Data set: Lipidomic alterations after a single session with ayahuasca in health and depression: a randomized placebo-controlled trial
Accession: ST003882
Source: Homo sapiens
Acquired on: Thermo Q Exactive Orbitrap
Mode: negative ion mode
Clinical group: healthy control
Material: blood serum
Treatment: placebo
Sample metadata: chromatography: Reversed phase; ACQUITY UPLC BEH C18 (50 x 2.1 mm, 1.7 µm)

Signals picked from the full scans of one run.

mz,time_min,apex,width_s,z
473.2394,10.98,2.4e5,5,-
461.2395,10.98,2.3e5,11,-
379.1556,10.99,3.8e5,22,-
787.7545,10.99,3.3e5,6,-
621.0012,10.99,2.9e5,9,-
309.1737,10.99,2.8e5,8,-
670.5734,10.99,2.7e5,8,-
100.9336,10.99,2.6e5,10,-
402.9972,10.99,2.1e5,6,-
549.3648,11.00,3.0e5,22,-
141.0614,11.00,2.2e5,8,-
203.0296,11.00,2.2e5,4,-
437.4365,11.01,4.7e5,14,-
925.8104,11.01,3.5e5,4,-
116.9285,11.01,2.4e5,16,-
489.2699,11.01,2.4e5,16,-
561.3269,11.01,2.1e5,9,-
845.7964,11.01,1.9e5,3,-
706.6362,11.02,3.7e5,3,-
536.5492,11.05,4.3e5,7,-
789.7699,11.05,3.5e5,10,-
755.5424,11.05,2.2e5,3,-
280.9790,11.06,3.2e5,9,-
879.5293,11.06,3.1e5,9,-
544.2871,11.06,2.7e5,4,-
951.5640,11.06,2.5e5,12,-
313.2385,11.06,2.2e5,6,-
931.5132,11.06,2.0e5,3,-
475.2546,11.07,4.2e5,12,-
365.0318,11.07,3.4e5,22,-
447.2713,11.07,3.1e5,7,-
257.0519,11.07,3.0e5,59,-
151.0399,11.07,2.8e5,6,-
289.1293,11.07,2.7e5,5,-
456.9347,11.07,2.1e5,6,-
285.2708,11.08,2.4e5,5,-
889.5135,11.10,3.2e5,9,-
194.9887,11.10,2.8e5,4,-
853.5367,11.10,2.8e5,13,-
615.2686,11.11,2.3e5,7,-
660.5529,11.12,3.1e5,19,-
603.2513,11.12,2.8e5,11,-
227.0924,11.12,2.2e5,6,-
417.3221,11.12,2.2e5,9,-
325.2384,11.12,2.0e5,4,-
1005.5537,11.13,2.9e5,12,-
183.1026,11.13,2.3e5,9,-
351.2209,11.14,4.8e5,61,-
405.2679,11.14,4.3e5,18,-
878.5323,11.14,2.8e5,9,-
915.5576,11.14,2.5e5,10,-
422.3020,11.14,2.4e5,8,-
216.9182,11.14,2.3e5,24,-
1042.5300,11.15,4.0e5,17,1
362.9818,11.15,3.7e5,33,-
834.5452,11.15,2.9e5,11,-
876.5731,11.15,2.8e5,11,-
301.0106,11.15,2.6e5,25,-
313.2383,11.15,2.1e5,4,-
1003.6063,11.17,4.2e5,15,1
448.9967,11.17,3.0e5,14,-
389.2182,11.17,3.0e5,7,-
215.1288,11.17,2.7e5,16,-
311.2227,11.17,1.8e5,6,-
391.1974,11.18,2.4e5,4,-
925.5777,11.19,4.9e5,16,-
1006.5826,11.19,4.0e5,9,1
909.5636,11.19,3.9e5,15,-
982.5620,11.19,3.5e5,7,-
447.2710,11.19,2.7e5,6,-
337.2052,11.19,2.3e5,8,-
155.1077,11.19,2.3e5,6,-
689.5576,11.19,2.2e5,5,-
875.5723,11.20,3.8e5,19,-
919.5687,11.20,3.7e5,6,-
531.2821,11.20,3.7e5,88,-
585.3310,11.20,2.1e5,4,-
234.9757,11.21,2.7e5,9,-
379.1975,11.21,2.6e5,9,-
159.1025,11.21,2.6e5,4,-
405.2130,11.23,3.7e5,19,-
937.5954,11.23,3.5e5,13,-
873.5878,11.23,3.4e5,3,-
419.2284,11.23,2.5e5,9,-
341.2227,11.23,1.8e5,6,-
479.4835,11.24,4.4e5,14,-
926.5789,11.24,2.9e5,14,-
457.2810,11.24,2.3e5,6,-
352.9484,11.24,2.2e5,4,-
297.0079,11.24,2.0e5,4,-
881.6216,11.25,4.7e5,14,1
321.1556,11.25,2.3e5,6,-
593.2773,11.27,3.6e5,15,-
574.9653,11.27,2.7e5,13,-
445.2082,11.27,2.3e5,7,-
127.0764,11.27,2.0e5,7,-
963.5507,11.28,4.6e5,14,-
747.5819,11.28,4.0e5,14,1
871.5923,11.28,3.7e5,11,-
457.2450,11.28,2.7e5,6,-
266.1514,11.28,2.7e5,7,-
391.1976,11.28,2.6e5,7,-
419.2651,11.28,2.6e5,16,-
764.5993,11.28,2.5e5,11,-
464.0157,11.30,3.9e5,68,-
194.9887,11.30,3.0e5,18,-
264.1604,11.30,2.4e5,5,-
170.9112,11.30,2.2e5,4,-
531.3177,11.30,2.1e5,7,-
401.2546,11.30,2.0e5,11,-
756.5689,11.31,3.6e5,6,-
470.2790,11.31,3.2e5,27,-
873.5873,11.31,3.2e5,5,-
898.6107,11.31,3.1e5,11,-
399.2386,11.31,2.6e5,5,-
287.1501,11.31,1.8e5,6,-
350.9477,11.32,4.1e5,21,-
905.5847,11.32,3.9e5,19,-
341.2697,11.32,2.9e5,9,-
748.5287,11.32,2.9e5,7,-
447.2235,11.32,2.5e5,7,-
669.2965,11.32,2.3e5,4,-
387.2393,11.32,2.1e5,7,-
850.6327,11.33,4.9e5,11,-
280.9789,11.33,3.7e5,57,-
358.9618,11.33,3.1e5,42,-
722.5137,11.33,3.1e5,9,-
999.8635,11.33,2.8e5,5,-
100.9335,11.33,2.6e5,4,-
102.8509,11.33,2.1e5,10,-
849.6310,11.35,4.8e5,15,-
977.9215,11.35,3.1e5,16,-
217.0878,11.35,2.1e5,7,-
140.9724,11.35,1.7e5,6,-
127.0400,11.36,3.5e5,31,-
687.5721,11.36,2.5e5,6,-
209.0671,11.36,2.3e5,11,-
801.5523,11.37,3.3e5,9,-
377.1820,11.37,2.9e5,6,-
489.1903,11.37,2.4e5,9,-
843.8534,11.38,4.6e5,9,-
501.3068,11.38,2.1e5,3,-
508.5180,11.38,2.1e5,8,-
662.6901,11.39,3.8e5,7,-
461.2761,11.39,2.1e5,8,-
224.0233,11.39,1.9e5,16,-
168.9141,11.40,4.0e5,80,-
807.6213,11.40,3.0e5,11,-
447.2708,11.40,2.9e5,9,-
204.0000,11.40,2.6e5,18,-
319.1399,11.40,2.3e5,15,-
805.6487,11.42,4.8e5,16,-
521.5299,11.42,3.9e5,11,-
234.9756,11.42,2.3e5,11,-
355.2854,11.42,2.2e5,6,-
419.2397,11.42,2.2e5,4,-
193.9618,11.42,1.8e5,5,-
362.9817,11.43,3.6e5,60,-
409.4051,11.43,2.6e5,9,-
591.5719,11.43,2.2e5,6,-
108.9964,11.43,2.2e5,9,-
261.1708,11.43,2.0e5,9,-
885.9004,11.44,3.2e5,8,-
475.1747,11.44,2.6e5,14,-
291.0074,11.44,1.8e5,6,-
302.9990,11.45,3.3e5,71,-
523.2558,11.45,2.7e5,19,-
270.9260,11.45,2.1e5,6,-
418.2156,11.45,2.1e5,10,-
178.9783,11.45,2.0e5,13,-
355.0107,11.45,1.9e5,13,-
592.2814,11.45,1.8e5,7,-
445.2079,11.45,1.8e5,6,-
297.0077,11.46,2.1e5,8,-
257.2397,11.46,2.0e5,4,-
369.1276,11.48,2.6e5,19,-
118.9182,11.48,2.2e5,9,-
377.9666,11.48,2.2e5,19,-
170.9112,11.48,2.1e5,14,-
422.3018,11.49,3.7e5,57,-
621.0011,11.49,2.6e5,32,-
365.2364,11.49,2.6e5,19,-
135.0451,11.49,2.3e5,11,-
197.1182,11.49,2.2e5,4,-
431.2648,11.49,1.7e5,6,-
467.2053,11.50,3.1e5,7,-
227.0536,11.50,2.5e5,4,-
519.2398,11.50,2.4e5,7,-
432.9506,11.50,2.2e5,16,-
396.1464,11.50,2.1e5,13,-
217.0884,11.50,1.9e5,7,-
847.6519,11.51,3.5e5,21,-
287.0447,11.51,3.0e5,11,-
254.9487,11.51,2.5e5,8,-
321.1552,11.51,2.4e5,4,-
150.0018,11.51,2.3e5,14,-
184.0978,11.51,2.2e5,7,-
467.3738,11.51,2.1e5,13,-
267.2330,11.51,2.1e5,7,-
387.2753,11.51,1.9e5,7,-
